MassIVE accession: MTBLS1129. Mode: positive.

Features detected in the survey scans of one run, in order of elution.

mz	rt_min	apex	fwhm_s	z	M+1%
469.925	2.62	3.9e3	5	-	-
409.212	2.62	3.9e3	4	-	-
494.949	2.62	3.6e3	2	-	-
403.892	2.62	2.4e4	2	3	60
557.280	2.62	1.8e4	2	2	57
397.889	2.62	7.4e3	3	3	88
399.521	2.62	7.1e3	3	3	70
745.415	2.62	6.5e3	2	-	-
624.302	2.62	5.5e3	2	2	75
616.319	2.62	5.3e3	2	2	73
336.246	2.63	6.8e3	2	2	44
513.237	2.63	4.5e3	4	-	-
508.772	2.63	4.3e3	2	-	-
498.936	2.63	3.9e3	2	-	-
575.338	2.63	1.8e4	3	2	61
383.895	2.63	1.7e4	2	3	70
416.537	2.63	8.2e3	3	3	69
442.591	2.63	7.8e3	2	-	-
586.327	2.63	7.6e3	3	2	56
608.305	2.63	4.6e3	3	2	65
351.702	2.63	4.3e3	5	-	-
476.279	2.63	3.8e3	3	2	51
510.737	2.63	3.7e3	3	-	-
507.618	2.64	1.3e4	2	-	-
416.723	2.64	5.0e3	3	2	67
381.220	2.64	4.6e3	3	-	-
380.966	2.64	4.2e3	2	-	-
451.261	2.64	3.9e3	3	-	-
725.397	2.64	9.5e3	2	2	88
363.455	2.64	6.3e3	2	-	-
508.275	2.64	4.4e3	3	-	-
683.984	2.64	3.6e3	2	-	-
461.753	2.65	1.6e4	2	2	46
510.912	2.65	1.0e4	3	3	90
765.859	2.65	9.2e3	2	2	86
483.936	2.65	6.5e3	2	-	-
363.205	2.65	6.4e3	2	-	-
513.742	2.65	5.8e3	2	2	48
523.561	2.65	4.7e3	2	3	75
308.173	2.65	4.5e3	2	3	72
